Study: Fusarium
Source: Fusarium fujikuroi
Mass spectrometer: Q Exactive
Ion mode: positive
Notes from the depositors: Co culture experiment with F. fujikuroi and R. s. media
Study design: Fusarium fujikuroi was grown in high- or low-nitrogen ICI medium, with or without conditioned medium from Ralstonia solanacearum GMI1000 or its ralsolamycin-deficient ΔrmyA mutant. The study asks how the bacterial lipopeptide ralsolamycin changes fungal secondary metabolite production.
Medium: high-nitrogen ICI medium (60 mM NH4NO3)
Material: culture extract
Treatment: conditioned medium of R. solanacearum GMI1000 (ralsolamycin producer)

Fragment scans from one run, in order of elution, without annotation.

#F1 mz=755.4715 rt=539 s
355.263[100]
283.169[58]
311.164[52]
301.180[38]
329.175[33]
356.267[27]
273.185[24]
347.185[19]
346.199[12]
312.168[12]
337.252[12]
367.320[11]
284.173[11]
255.173[10]
373.274[10]
255.139[9]
302.183[9]
330.178[7]
319.243[7]
285.184[6]
209.115[6]
274.188[6]
135.081[5]
245.154[5]
348.189[5]
241.195[5]
95.086[4]
470.286[4]

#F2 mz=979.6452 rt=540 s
412.285[100]
337.253[31]
413.288[29]
500.301[13]
430.295[9]
338.256[7]
319.242[7]
501.304[5]
355.264[4]
448.306[3]
518.311[3]
431.300[3]
536.321[2]
414.292[2]
499.305[2]

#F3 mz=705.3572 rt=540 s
134.097[100]
262.144[20]
355.263[20]
234.149[17]
135.100[9]
373.273[7]
263.147[4]
356.266[3]
235.152[2]
362.196[2]

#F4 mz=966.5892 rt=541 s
470.288[100]
471.291[25]
558.303[23]
559.320[6]
412.285[5]
413.288[4]
337.252[4]
355.264[3]
414.293[3]
472.293[2]
135.081[2]
415.300[2]
173.097[2]

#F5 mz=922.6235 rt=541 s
355.263[100]
373.274[29]
356.266[25]
374.278[8]
337.252[5]
496.329[5]
514.204[4]
357.271[3]

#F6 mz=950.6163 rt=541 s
355.263[100]
356.266[26]
373.274[15]
337.253[5]
489.285[4]
374.277[3]
542.196[3]
319.243[2]

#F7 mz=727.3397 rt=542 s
727.341[100]
402.189[20]
627.289[17]
448.194[7]
628.290[5]
403.192[5]
655.286[4]
466.204[3]
563.274[3]
355.263[3]
449.197[2]
302.137[2]
656.288[1]
629.298[1]
284.127[1]
337.254[1]
156.079[1]
266.115[1]
467.210[1]
330.132[1]

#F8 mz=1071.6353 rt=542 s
412.285[100]
337.253[57]
413.290[26]
319.242[22]
338.256[14]
227.143[10]
209.133[7]
76.040[6]
158.081[6]
320.245[5]
547.290[5]
213.164[5]
227.177[3]
355.263[3]
470.289[3]
199.149[2]
505.226[2]
500.301[2]

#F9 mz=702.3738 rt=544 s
134.097[100]
244.133[12]
262.144[10]
135.100[9]
614.330[8]
526.314[8]
216.139[7]
180.102[6]
395.233[6]
541.291[5]
280.155[5]
527.320[3]
74.061[3]
524.338[3]
615.334[2]
542.294[2]

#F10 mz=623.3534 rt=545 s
412.285[100]
337.253[83]
319.242[40]
413.288[23]
338.256[19]
227.143[18]
209.132[16]
76.040[14]
158.081[13]
173.096[12]
135.081[10]
213.164[9]
209.117[9]
320.246[8]
227.178[7]
322.213[7]
199.149[6]
279.124[5]
145.050[5]
241.195[5]
414.294[4]
159.117[4]
355.263[4]
191.107[4]
211.149[4]
225.165[3]
229.159[3]
85.066[3]

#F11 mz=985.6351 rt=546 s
412.285[100]
337.253[59]
413.288[28]
319.242[21]
338.256[14]
227.143[9]
209.133[7]
76.040[7]
158.081[6]
320.246[4]
414.296[4]
213.164[4]
227.178[3]
430.295[3]
199.148[2]
159.117[2]
500.300[2]

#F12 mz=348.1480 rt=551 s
202.075[100]
275.112[100]
211.081[61]
266.106[35]
165.091[23]
193.070[15]
184.064[13]
147.081[13]
239.059[11]
276.114[8]
164.083[7]
166.094[7]
119.086[6]
203.078[5]
143.071[4]
221.048[4]
180.080[4]
257.070[4]
267.109[3]
212.083[3]
139.076[3]
324.029[2]
115.076[2]
120.033[2]
235.042[2]

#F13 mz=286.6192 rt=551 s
202.075[100]
211.081[48]
275.112[33]
147.081[24]
239.059[19]
193.070[14]
266.106[14]
184.064[13]
119.086[10]
165.091[10]
221.048[6]
257.070[6]
180.080[5]
90.056[5]
270.206[4]
101.060[4]
203.078[4]
56.966[3]
148.084[3]
276.115[2]
73.066[2]
240.063[2]
129.039[2]
188.078[2]
143.071[2]
120.033[2]

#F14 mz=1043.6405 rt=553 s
412.284[100]
337.253[54]
413.288[26]
319.242[21]
338.256[13]
227.143[8]
209.133[7]
76.040[6]
158.081[6]
320.246[4]
213.164[4]
227.178[3]
430.294[3]
414.293[3]
199.148[2]

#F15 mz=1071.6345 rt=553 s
412.285[100]
337.253[58]
413.288[28]
505.224[23]
319.242[21]
414.299[16]
502.223[13]
338.256[12]
504.226[12]
227.143[8]
503.228[8]
158.081[7]
209.133[7]
76.040[5]
320.246[5]
506.225[5]
213.164[4]
227.179[4]
339.268[3]
484.212[3]
430.296[3]
241.195[2]
199.149[2]
159.117[2]

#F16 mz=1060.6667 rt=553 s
412.285[100]
337.253[30]
413.288[29]
319.242[8]
338.256[7]
430.295[7]
472.305[6]
552.291[3]
227.143[3]
500.301[3]
414.292[3]
320.246[2]
209.133[2]
158.081[2]
76.040[2]

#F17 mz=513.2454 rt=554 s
355.263[100]
513.246[72]
356.267[15]
373.274[7]
337.253[7]
353.247[7]
443.277[4]
245.154[4]
161.108[4]
319.244[4]
415.294[3]
159.116[3]
338.256[3]
335.236[3]
371.257[2]
213.163[2]
354.250[2]

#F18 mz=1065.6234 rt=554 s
530.309[100]
470.288[76]
531.312[30]
471.291[21]
412.285[5]
558.303[5]
413.288[4]
414.292[3]
337.253[3]
532.314[2]
546.276[2]

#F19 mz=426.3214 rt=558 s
355.263[100]
245.201[36]
356.267[29]
373.274[14]
174.115[10]
337.256[6]
245.155[6]
374.278[5]
246.204[4]
371.258[4]
105.071[4]
357.269[3]
319.243[3]
213.164[3]
115.076[3]
372.262[2]
143.071[2]
159.117[2]
101.060[2]

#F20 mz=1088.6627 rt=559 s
412.285[100]
337.253[34]
413.288[27]
319.242[10]
338.256[8]
500.301[7]
430.295[6]
320.245[3]
227.143[3]
158.081[3]
414.293[2]
209.132[2]
76.040[2]
501.304[2]

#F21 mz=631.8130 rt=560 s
134.097[100]
542.347[37]
543.350[16]
262.144[11]
135.100[9]
620.322[6]
216.138[6]
544.348[5]
461.202[4]
234.149[4]
244.133[4]
355.264[4]
191.107[4]
395.231[4]
180.102[3]
454.284[3]
135.082[3]
173.097[3]
621.324[3]
479.213[2]
119.074[2]
263.147[2]

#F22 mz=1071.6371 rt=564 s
412.285[100]
337.253[55]
413.288[26]
319.242[20]
338.256[14]
227.143[10]
209.133[8]
158.081[7]
320.246[5]
76.040[5]
213.164[5]
227.178[3]
500.300[3]
430.296[3]
241.195[3]
199.149[2]
159.117[2]
414.291[2]

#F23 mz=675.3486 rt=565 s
134.097[100]
262.144[18]
234.149[16]
135.100[9]
263.147[4]
235.152[2]

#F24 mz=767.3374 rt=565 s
135.081[100]
227.083[38]
767.337[22]
89.043[21]
191.107[15]
173.096[11]
325.180[11]
511.225[10]
229.080[8]
136.084[7]
228.087[5]
512.229[4]
107.050[3]
513.224[3]
61.012[3]
457.238[2]
105.037[2]
161.096[2]

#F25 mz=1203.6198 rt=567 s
668.305[100]
638.295[73]
470.288[59]
594.282[54]
550.296[53]
669.308[38]
313.131[32]
461.216[30]
364.212[28]
507.222[25]
508.231[22]
639.297[21]
536.225[21]
435.239[19]
407.169[17]
595.285[16]
551.301[15]
471.290[15]
493.220[13]
637.287[13]
422.182[13]
84.082[12]
449.214[11]
480.223[11]
445.222[10]
314.137[10]
462.222[10]
518.240[10]

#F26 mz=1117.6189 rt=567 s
668.305[100]
638.294[65]
594.281[54]
550.296[46]
669.308[39]
461.215[33]
364.212[30]
313.131[28]
639.297[26]
507.222[26]
508.229[25]
536.223[20]
595.285[20]
435.241[20]
407.169[19]
551.300[16]
422.184[16]
314.137[12]
438.215[11]
493.220[11]
453.226[11]
445.220[11]
637.286[11]
462.221[10]
449.216[10]
480.223[10]
417.227[9]
518.237[9]

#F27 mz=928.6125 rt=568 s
414.300[100]
415.304[30]
339.266[18]
321.258[8]
340.271[6]
76.040[5]
215.180[4]
432.310[3]
158.081[3]
416.307[3]
322.262[2]
304.190[2]

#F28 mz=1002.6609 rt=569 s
412.285[100]
337.253[34]
413.288[28]
414.299[16]
319.242[10]
338.256[9]
500.300[8]
430.295[6]
415.304[5]
209.133[3]
227.143[3]
76.040[3]
158.081[3]
339.268[3]
320.246[2]
501.304[2]
518.313[2]

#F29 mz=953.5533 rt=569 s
486.230[100]
504.241[89]
468.219[41]
487.233[31]
506.242[28]
505.244[27]
485.224[21]
414.301[15]
469.223[12]
467.212[9]
503.239[7]
415.304[5]
488.229[5]
339.268[4]
484.235[3]
502.244[3]
410.191[3]
424.232[2]
472.307[2]
213.128[2]
340.271[2]
473.307[2]

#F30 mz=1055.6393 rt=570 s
412.285[100]
337.253[64]
414.300[57]
413.288[28]
319.242[26]
415.304[16]
338.256[16]
339.268[14]
227.143[11]
76.040[10]
209.133[9]
158.081[8]
321.258[6]
320.247[6]
213.164[5]
227.178[5]
215.180[4]
199.148[3]
159.117[3]
340.272[3]
229.159[3]
304.191[3]
161.133[3]
241.195[3]
211.149[3]
225.164[2]
147.117[2]
500.301[2]
